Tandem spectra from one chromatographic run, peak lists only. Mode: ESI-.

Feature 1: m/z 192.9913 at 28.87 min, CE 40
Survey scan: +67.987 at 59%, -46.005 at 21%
main peaks (over 10%): 188.0233,185.8156,183.0651,178.8978,177.1764,176.1508,168.8362,168.7956,164.9713,154.1452,152.9218,149.0471,146.9324,142.1425,141.8566,138.0358,136.0808,121.1412.

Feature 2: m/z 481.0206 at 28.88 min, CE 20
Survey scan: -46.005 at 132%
main peaks (over 10%): 449.6732,441.0033,377.0011,376.9426,336.9938,318.0080,316.9799,306.9811,295.0150,286.9912,279.8385,273.0120,272.9948,261.0070,230.9949,195.0258,123.0080,120.9818.

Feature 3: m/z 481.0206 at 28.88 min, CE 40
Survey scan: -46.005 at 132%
main peaks (over 10%): 315.0435,312.8947,302.9879,290.9833,288.9889,276.9847,275.8110,268.9781,252.9839,240.9803,230.9885,222.9981,145.0590,116.9988. other peaks (up to 10%): 308.3048,251.0898,236.2961,213.9812.

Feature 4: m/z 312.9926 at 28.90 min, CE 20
main peaks (over 10%): 305.2965,274.9283,257.0832,244.9861,233.0126,225.0163,216.9877,156.9681,135.0499,132.9892. other peaks (up to 10%): 275.9092,273.3337,254.9667,190.8898,165.8409,150.9675,149.9398,149.8291.

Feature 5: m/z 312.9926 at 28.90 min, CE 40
main peaks (over 10%): 271.0166,198.9952,192.8461,140.9927,128.9921,116.9933,107.1264. other peaks (up to 10%): 299.0566,297.1207,232.1127,205.2534,172.0817,168.8136,162.9394,151.8360,120.9838,108.9187,103.9867.

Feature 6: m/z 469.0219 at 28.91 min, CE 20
main peaks (over 10%): 405.0148,381.1136,364.9796,345.0209,340.9877,305.0053,289.0737,284.9934,282.9852,264.9835,264.0245,262.0793,259.0035,193.8941,163.0016. other peaks (up to 10%): 356.2288,337.9890,114.0131.

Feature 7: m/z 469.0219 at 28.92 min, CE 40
main peaks (over 10%): 381.2814,329.7759,292.9846,284.9889,273.8917,217.8741,216.9924,186.9713,165.9484,126.1473. other peaks (up to 10%): 457.2843,451.1786,436.1593,404.8249,303.7252,188.9398,183.7761,154.8972.

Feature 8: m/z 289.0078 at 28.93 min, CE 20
main peaks (over 10%): 266.9285,248.2880,228.9895,227.1936,180.9889,173.0004,165.0148,153.9959,152.9927,131.0093. other peaks (up to 10%): 284.0212,271.1826,199.9052,157.8798,128.0050,113.1424,107.8978,103.9761.

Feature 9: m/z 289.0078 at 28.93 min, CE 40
main peaks (over 10%): 256.2561,236.9087,212.0139,144.9994,120.8658. other peaks (up to 10%): 276.9207,269.8445,261.9533,257.9564,256.2172,233.1114,212.1340,212.0616,196.0544,192.9416,168.9717,141.0218,115.1482.

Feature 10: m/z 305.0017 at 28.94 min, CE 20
main peaks (over 10%): 265.2668,264.9929,244.9857,232.2066,222.2068,216.9893,197.1636,197.0056,190.9931,181.0018,169.0234,159.0036,139.9747,138.9967,116.9938. other peaks (up to 10%): 214.2407,181.7925,144.8119.

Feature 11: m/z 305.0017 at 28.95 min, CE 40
main peaks (over 10%): 301.8921,283.7722,270.0102,256.9913,249.0720,225.2849,224.1556,216.8439,200.8098,199.0113,196.9365,171.9631,161.9642,137.0090,132.1246,128.9943,125.1302,107.8867.

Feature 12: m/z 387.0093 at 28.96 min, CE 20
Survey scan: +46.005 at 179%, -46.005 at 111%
main peaks (over 10%): 369.2281,367.0224,349.8011,266.9902,247.0007,242.9845,222.9952,163.8812,129.0345,104.9818. other peaks (up to 10%): 379.1705,365.7872,324.1870,314.8405,191.8806,191.1348,170.1897,149.0190.

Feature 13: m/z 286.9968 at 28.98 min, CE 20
main peaks (over 10%): 267.9870,253.8298,249.0172,241.2227,227.0688,217.2182,206.9856,197.9867,192.1215. other peaks (up to 10%): 283.2922,268.0211,267.1327,241.7254,218.8297,207.2506,150.9377,136.0862,132.9050.

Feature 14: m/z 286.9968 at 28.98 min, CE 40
main peaks (over 10%): 236.8794,224.2580,215.9999,211.9923,208.9190,197.8237,196.9644,192.9759,189.9543,176.9130,166.8139,164.9288,157.9668,152.8835,152.8401,137.0761,126.1278,105.8599.

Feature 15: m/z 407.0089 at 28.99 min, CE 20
main peaks (over 10%): 404.7909,387.0121,379.8029,363.2556,300.9761,289.0103,287.0084,222.7775,146.9834,130.9878,129.0541. other peaks (up to 10%): 387.6826,372.2186,290.9268,286.7905,216.2504,161.1422,104.1357.

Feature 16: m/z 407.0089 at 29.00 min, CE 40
main peaks (over 10%): 395.4229,381.8722,364.9764,295.9835,268.8688,187.2042,157.1773,132.9887,120.9907,118.9900,116.9949,107.0515. other peaks (up to 10%): 380.0533,331.3246,324.0994,199.1294,180.0202,140.8728.

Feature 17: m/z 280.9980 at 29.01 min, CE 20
main peaks (over 10%): 240.9846,238.9536,236.7456,204.9892,200.9977. other peaks (up to 10%): 276.0767,266.2232,247.2537,208.0472,188.0696,186.8096,167.2048,163.0766,157.1729,138.9646,118.9622,107.1300,101.0457.

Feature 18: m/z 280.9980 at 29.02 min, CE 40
main peaks (over 10%): 231.1208,228.0151,200.9881,116.9958. other peaks (up to 10%): 274.1794,264.8421,249.2037,222.9937,218.9588,216.2453,201.0170,199.8453,197.2098,185.8510,151.9345,144.8203,135.0216,106.0388.

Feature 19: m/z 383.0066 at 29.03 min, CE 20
main peaks (over 10%): 377.7259,323.1987,307.8411,303.1560,294.9803,274.9964,256.9746,238.9877,233.0245,230.9995,219.9922,210.9981,206.9914,161.0042,132.9893,124.9868. other peaks (up to 10%): 121.9538,110.9344.

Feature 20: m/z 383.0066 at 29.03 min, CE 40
main peaks (over 10%): 364.0407,266.8779,254.9888,228.9842,190.9934,152.9957,143.0483,137.1794. other peaks (up to 10%): 356.0319,353.7069,344.0894,315.9728,309.1112,286.9495,267.8891,219.8028,115.9442,112.9465.

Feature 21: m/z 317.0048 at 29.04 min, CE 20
main peaks (over 10%): 296.9934,257.0136,256.9794,248.9743,228.9899,195.9817,116.9964,105.1032. other peaks (up to 10%): 298.7110,294.1915,279.2979,257.1083,233.7966,201.1316,182.8535,160.8775,149.1617,144.9374.

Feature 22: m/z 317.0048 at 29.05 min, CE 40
main peaks (over 10%): 304.2950,303.9502,272.7593,269.0604,268.8061,198.9962,172.9995,144.9883,127.9502. other peaks (up to 10%): 285.3485,266.7863,241.8819,238.7559,228.7639,221.1295,179.8104,155.9860,105.9136.

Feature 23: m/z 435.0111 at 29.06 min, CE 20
main peaks (over 10%): 391.1835,354.9889,306.9820,300.9866,270.9803,259.9437,242.9157,221.0212,215.8489,146.9837,124.9833,103.9548. other peaks (up to 10%): 399.1781,394.0199,318.0070,223.1452,213.1985,155.8289.

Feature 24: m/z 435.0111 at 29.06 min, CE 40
main peaks (over 10%): 315.0009,295.0034,290.9865,282.2165,271.0048,266.9969,240.0739,222.9964,218.9845,205.0691,200.9921,164.9917,154.9928,142.9921,132.9892,117.0319,113.9878,112.9733.

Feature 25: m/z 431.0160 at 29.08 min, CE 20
main peaks (over 10%): 337.0081,330.9772,306.9817,305.0415,303.0288,286.9934,284.9788,278.9871,242.9685,183.0065. other peaks (up to 10%): 424.2969,361.3324,345.3998,307.0238,301.0651,245.1915,213.2462,142.0886.

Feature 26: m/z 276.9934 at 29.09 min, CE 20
main peaks (over 10%): 251.9192,247.1662,202.1966,201.2386,200.8344,196.1523,191.0147,178.9675,159.9484,148.9835,139.0712,132.9898,119.9350,109.0130. other peaks (up to 10%): 273.9435,192.1745,183.9411,162.8456.

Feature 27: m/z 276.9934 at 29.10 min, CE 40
main peaks (over 10%): 240.7801,230.0269,216.8695,149.1480,144.1683,128.9943,118.0452,116.9958,105.9145. other peaks (up to 10%): 268.9030,263.0628,224.2684,191.0964,177.7835,173.2038,169.9312,128.8288,124.0552.

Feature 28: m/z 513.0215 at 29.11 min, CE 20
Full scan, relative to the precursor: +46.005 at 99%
main peaks (over 10%): 409.0078,383.0420,369.0022,368.9719,360.9521,349.0105,343.0017,333.0021,329.0220,329.0000,322.9874,318.9752,308.9931,284.9861,219.0385,146.9874,144.9881,140.9944.

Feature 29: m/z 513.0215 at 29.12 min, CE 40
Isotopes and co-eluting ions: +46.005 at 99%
main peaks (over 10%): 317.9817,308.9784,288.9907,283.9542,279.0084,221.9710,195.1031,146.9894,114.9980. other peaks (up to 10%): 500.8069,494.2850,488.0592,487.4789,485.3287,358.4106,349.9767,330.3697,329.6560.

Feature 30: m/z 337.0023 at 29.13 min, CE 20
main peaks (over 10%): 316.9786,306.7014,257.1585,256.9846,204.9898,187.9613,185.0224,112.9835,112.9169. other peaks (up to 10%): 318.9501,314.7974,280.7699,216.8592,182.1666,146.0739,142.0472,126.9491,113.0167.

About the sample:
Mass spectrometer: Agilent 6560 Ion Mobility
Preparation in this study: Cell lysis, methanol protein precipitation, MTBE liquid-liquid extraction with SPLASH LIPIDOMIX; hydrophobic phase analysed by reversed-phase LC-MS (Hypersil GOLD aQ) on Agilent 6560 ion mobility, negative mode.
Sample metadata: method: negative mode, DDA, reversed phase lipidomics; run type: pooled QC; chromatography: Reversed phase; Thermo Hypersil GOLD aQ (100 x 2.1mm,1.9um); material: Kidney
Project: Hypertonic stress promotes intracellular lipid accumulation via glutamine anaplerosis
